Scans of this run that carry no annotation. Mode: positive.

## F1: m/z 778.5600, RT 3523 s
184.014 2384 | 385.320 1517 | 386.326 3193 | 387.312 2451 | 389.335 1614 |
390.326 4502 | 392.333 6782 | 393.317 10000 | 394.293 5249 | 760.681 6577

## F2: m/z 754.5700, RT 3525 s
364.347 7539 | 365.336 10000 | 366.297 4636 | 389.375 2195 | 390.389 4512 |
391.380 3455 | 613.676 4407 | 695.606 1088 | 711.638 2966 | 736.733 4055

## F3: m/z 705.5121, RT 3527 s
95.085 471 | 184.073 10000 | 185.076 748 | 315.278 437 | 339.288 1462 |
340.292 3242 | 341.294 3103 | 342.298 1467 | 365.264 518 | 591.392 517

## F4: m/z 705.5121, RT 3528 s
184.095 2238 | 340.345 2910 | 341.344 2148 | 364.354 5488 | 365.369 10000 |
366.328 7891 | 367.337 2170 | 392.365 1638 | 686.734 3367 | 687.721 2654

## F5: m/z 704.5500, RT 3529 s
184.073 10000 | 185.076 467 | 266.283 498 | 267.287 412 | 314.276 549 |
339.288 2634 | 340.292 4429 | 341.295 3005 | 364.259 488 | 365.262 670

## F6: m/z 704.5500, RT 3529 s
339.363 1748 | 340.367 2610 | 341.362 1527 | 364.337 7109 | 365.334 10000 |
366.338 5425 | 391.356 1475 | 392.360 1045 | 563.658 1249 | 686.691 3406

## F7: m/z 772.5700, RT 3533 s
184.041 2913 | 184.986 333 | 629.723 755 | 630.720 1904 | 631.673 10000 |
632.359 312 | 712.628 321 | 713.612 449

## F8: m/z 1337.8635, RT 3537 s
770.688 4982 | 786.742 5322 | 800.871 10000 | 813.645 3950 | 971.895 4835 |
1027.950 3028 | 1079.737 2787 | 1108.941 4555 | 1305.925 2668 | 1320.384 5848

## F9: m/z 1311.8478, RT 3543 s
309.331 851 | 566.638 1076 | 744.842 10000 | 746.791 3989 | 760.707 2837 |
774.833 2598 | 871.927 748 | 1154.354 765 | 1280.130 1868 | 1294.243 1215

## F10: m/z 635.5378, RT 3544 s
307.304 2573 | 523.384 1042 | 579.448 10000 | 617.676 1064 | 618.602 698

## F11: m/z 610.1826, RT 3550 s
149.044 1667 | 221.084 2593 | 239.094 1621 | 281.051 1313 | 285.009 2805 |
299.061 2101 | 355.069 10000 | 400.984 1149 | 415.036 1076 | 418.994 784

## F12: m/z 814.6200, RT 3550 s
184.053 10000 | 185.015 2705 | 186.035 1000 | 629.701 1099 | 634.799 316 |
755.598 536 | 771.574 1382

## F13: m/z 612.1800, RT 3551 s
149.044 3025 | 221.084 3357 | 239.094 2108 | 285.009 3220 | 287.006 2632 |
299.061 2253 | 301.058 1777 | 355.069 6191 | 356.069 4065 | 357.067 10000

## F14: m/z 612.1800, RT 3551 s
221.091 529 | 281.089 446 | 283.114 482 | 355.141 7192 | 356.122 5791 |
357.076 10000 | 357.728 447 | 373.121 589 | 579.233 1016 | 595.238 520

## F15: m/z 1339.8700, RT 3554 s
566.753 1390 | 578.686 1694 | 774.757 10000 | 788.714 2000 | 800.884 5200 |
835.765 1411 | 1097.018 1974 | 1107.937 2037 | 1304.180 2401 | 1322.176 1788

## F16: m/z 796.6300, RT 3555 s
184.035 5605 | 613.618 1230 | 654.716 458 | 655.686 10000 | 737.564 6714

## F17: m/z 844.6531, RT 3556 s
184.064 1492 | 550.473 334 | 589.700 319 | 659.717 10000 | 660.555 349 |
682.837 581 | 784.719 676 | 785.684 5068 | 786.754 473 | 826.905 1548

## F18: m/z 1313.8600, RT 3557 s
745.355 555 | 746.060 864 | 746.817 10000 | 747.729 1201 | 748.807 816 |
774.729 1663 | 775.788 438 | 776.903 440 | 1023.028 1897 | 1296.072 1037

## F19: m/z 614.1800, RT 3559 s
149.044 2349 | 221.084 1813 | 223.080 2106 | 287.006 2566 | 301.058 2145 |
355.069 1895 | 356.070 2496 | 357.067 10000 | 358.067 4436 | 359.064 5703

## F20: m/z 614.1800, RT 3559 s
283.105 537 | 355.172 1906 | 356.153 2993 | 357.144 10000 | 358.140 5103 |
359.145 6919 | 373.205 617 | 375.259 380 | 581.269 1448 | 597.239 795

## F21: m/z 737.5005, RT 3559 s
123.117 1393 | 146.981 392 | 184.073 3845 | 185.077 1285 | 186.077 1074 |
294.316 360 | 295.318 544 | 311.294 682 | 368.352 10000 | 394.367 386

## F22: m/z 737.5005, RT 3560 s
184.014 1294 | 185.049 383 | 311.362 544 | 368.395 10000 | 613.637 1617 |
690.775 640 | 719.753 558 | 720.691 337

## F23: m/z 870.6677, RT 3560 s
95.085 623 | 106.888 370 | 125.000 776 | 184.073 10000 | 227.201 459 |
246.088 3276 | 260.104 950 | 283.261 568 | 309.278 1114 | 583.364 412

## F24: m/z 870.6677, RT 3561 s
603.697 509 | 605.702 651 | 615.752 706 | 685.784 10000 | 729.714 1329 |
811.125 1125 | 811.891 716 | 812.890 1964 | 852.859 2964 | 853.916 807

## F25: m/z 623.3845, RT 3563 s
455.197 2500 | 511.259 10000 | 567.321 2949

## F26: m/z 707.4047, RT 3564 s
184.056 3857 | 184.942 346 | 322.045 3115 | 333.377 2727 | 351.373 10000 |
564.654 358 | 565.641 1616 | 566.644 847 | 688.902 1010 | 690.276 7329

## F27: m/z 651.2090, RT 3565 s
341.390 1001 | 591.704 1340 | 592.820 981 | 593.661 1248 | 594.480 3577 |
595.486 6212 | 615.762 1251 | 619.715 1804 | 632.695 10000 | 633.686 9351

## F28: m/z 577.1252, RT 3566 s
221.072 3151 | 281.057 1812 | 355.103 3842 | 415.107 2646 | 447.390 1886 |
489.271 1533 | 516.583 1195 | 540.595 1028 | 558.629 10000 | 559.622 9475

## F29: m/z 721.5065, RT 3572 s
184.084 10000 | 185.070 2014 | 185.970 329 | 580.676 784 | 581.793 792 |
607.474 322 | 663.651 4358

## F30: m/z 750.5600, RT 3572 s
164.008 1232 | 184.073 10000 | 185.077 2834 | 186.077 2177 | 359.257 549 |
361.273 947 | 387.288 2106 | 496.248 544 | 609.527 501 | 707.498 1923

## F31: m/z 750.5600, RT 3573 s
184.097 4060 | 359.379 2094 | 364.344 10000 | 387.366 3140 | 390.360 8184 |
392.362 7622 | 609.734 1935 | 663.558 3547 | 707.698 7246 | 732.686 4851

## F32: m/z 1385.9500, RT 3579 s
741.212 489 | 746.765 589 | 820.910 527 | 1022.213 1651 | 1183.189 2771 |
1184.023 10000 | 1368.242 3027

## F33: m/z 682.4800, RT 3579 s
236.256 1811 | 480.681 1293 | 502.389 1497 | 562.699 1138 | 564.591 1153 |
584.703 1643 | 605.697 1796 | 646.737 2471 | 664.658 10000 | 665.610 8522

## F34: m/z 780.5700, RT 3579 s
387.340 2073 | 388.350 3958 | 389.336 2979 | 392.346 6675 | 393.323 10000 |
394.308 5220 | 638.766 530 | 639.636 3792 | 761.735 404 | 762.677 3501

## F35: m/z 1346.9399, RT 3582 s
657.689 4365 | 714.226 2686 | 762.716 3523 | 763.794 10000 | 1020.907 2355 |
1118.253 3767 | 1144.030 3167 | 1158.158 2114 | 1272.919 2290 | 1329.255 3132

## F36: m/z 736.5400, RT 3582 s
184.073 10000 | 185.076 2418 | 186.077 1092 | 294.315 2717 | 295.318 2952 |
296.322 569 | 495.265 408 | 551.327 792 | 607.387 501

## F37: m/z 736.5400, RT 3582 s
184.082 6313 | 185.073 1303 | 186.029 539 | 294.360 2646 | 295.365 2656 |
607.601 930 | 663.550 10000 | 664.689 576 | 718.801 433

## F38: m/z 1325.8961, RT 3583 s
495.379 2017 | 496.346 3154 | 551.370 1710 | 552.455 2915 | 607.534 2026 |
608.458 4177 | 663.583 5601 | 664.563 10000 | 665.588 5986 | 762.688 2517

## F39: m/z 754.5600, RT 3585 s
361.322 1234 | 362.309 2600 | 363.297 1562 | 392.358 6128 | 393.342 10000 |
394.294 5327 | 394.935 310 | 613.624 5381 | 736.661 4226

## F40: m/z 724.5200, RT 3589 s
311.363 4702 | 361.424 2534 | 364.321 8657 | 599.692 931 | 663.599 1194 |
664.576 3286 | 665.559 10000 | 667.594 932 | 681.632 8594 | 706.687 3535

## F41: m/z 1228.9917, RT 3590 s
444.340 1613 | 526.218 2439 | 610.508 2515 | 617.012 1713 | 648.634 472 |
763.860 3586 | 788.782 4084 | 789.828 10000 | 1197.639 2051 | 1200.230 3804

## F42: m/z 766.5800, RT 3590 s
184.073 10000 | 185.077 2976 | 186.077 2249 | 187.081 797 | 236.236 582 |
264.269 648 | 265.271 868 | 389.303 1103 | 495.248 706 | 607.378 487

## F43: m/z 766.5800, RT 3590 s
184.056 2585 | 185.079 804 | 378.367 10000 | 389.418 3916 | 585.817 1093 |
586.777 1068 | 625.737 3337 | 707.652 1147 | 723.614 787 | 748.789 2510

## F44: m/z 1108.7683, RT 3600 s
426.210 6713 | 471.402 8331 | 510.541 9013 | 623.605 9891 | 627.534 6615 |
635.514 4456 | 833.873 10000 | 854.957 7358 | 935.041 4764 | 1073.896 7340

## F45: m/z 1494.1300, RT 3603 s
124.999 581 | 184.073 10000 | 262.738 353 | 495.245 600 | 551.316 396 |
605.548 4849 | 606.552 7241 | 607.390 490 | 607.554 3828 | 1159.613 433

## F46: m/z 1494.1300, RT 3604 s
605.680 5869 | 606.693 10000 | 607.664 4524 | 746.649 3411 | 747.696 5444 |
748.709 2751

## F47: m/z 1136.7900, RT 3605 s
309.326 4121 | 468.458 5410 | 498.365 10000 | 558.620 3416 | 577.864 7340 |
650.852 4645 | 720.585 3496 | 842.199 3715 | 968.784 3293 | 1119.082 4742

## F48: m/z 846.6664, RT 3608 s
184.000 2825 | 309.341 494 | 591.746 1221 | 661.717 10000 | 705.763 4153 |
786.666 826 | 787.726 3008 | 788.826 4207 | 828.894 1577 | 829.980 612

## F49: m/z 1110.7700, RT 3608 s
471.170 3532 | 498.564 6383 | 503.551 2755 | 504.586 4811 | 520.298 4120 |
838.981 4085 | 1023.091 3564 | 1050.953 8069 | 1087.954 3473 | 1093.086 10000

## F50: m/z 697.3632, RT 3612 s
305.302 1777 | 323.335 10000 | 340.028 2737 | 566.715 492 | 678.971 698 |
680.327 8813

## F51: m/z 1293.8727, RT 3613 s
586.629 1649 | 604.659 2910 | 826.912 1979 | 986.916 2366 | 1037.885 1760 |
1090.828 10000 | 1092.267 1990 | 1188.875 2198 | 1249.115 2124 | 1276.162 6294

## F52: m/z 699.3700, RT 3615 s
305.313 1279 | 323.371 6299 | 324.380 3330 | 340.097 1365 | 341.131 804 |
342.090 1293 | 568.871 952 | 681.001 1483 | 681.805 3347 | 682.460 10000

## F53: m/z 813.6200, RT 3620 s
184.056 10000 | 185.003 2053 | 628.612 1108 | 630.692 388 | 753.696 797 |
754.644 2494 | 795.894 1211

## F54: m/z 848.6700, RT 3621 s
184.032 1895 | 663.700 930 | 707.700 10000 | 789.649 1824 | 790.677 489 |
830.830 548

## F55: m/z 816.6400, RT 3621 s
184.012 10000 | 185.006 2590 | 186.022 920 | 675.600 365 | 757.575 1600 |
773.717 827 | 798.825 310

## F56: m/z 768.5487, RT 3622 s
627.640 10000 | 709.633 1543 | 725.626 4470

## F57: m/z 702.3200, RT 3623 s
339.338 2373 | 364.281 10000 | 390.324 1154 | 392.342 938 | 683.858 636 |
684.681 2124

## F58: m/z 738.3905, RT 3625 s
311.311 737 | 361.293 1945 | 378.271 7441 | 558.704 1989 | 597.637 1271 |
663.634 2866 | 665.528 1061 | 695.593 10000 | 719.792 773 | 720.719 1908

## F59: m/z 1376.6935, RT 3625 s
602.735 4508 | 683.537 4544 | 790.790 10000 | 791.784 5464 | 792.635 4940 |
1011.986 6275 | 1079.358 6235 | 1107.995 6207 | 1172.916 7154 | 1203.170 4129

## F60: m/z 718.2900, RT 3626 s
184.081 2644 | 339.347 2085 | 340.366 2443 | 378.352 9492 | 379.350 10000 |
380.353 1458 | 392.362 1542 | 393.355 1769 | 577.661 4822 | 699.686 3518

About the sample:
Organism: Homo sapiens
Instrument: LTQ Orbitrap Velos
Sample: treatment: icMERS-CoV infection; material: primary lung fibroblasts; time: 24 h; method: lipidomics LC-MS/MS, HSST3 column, positive mode
Study: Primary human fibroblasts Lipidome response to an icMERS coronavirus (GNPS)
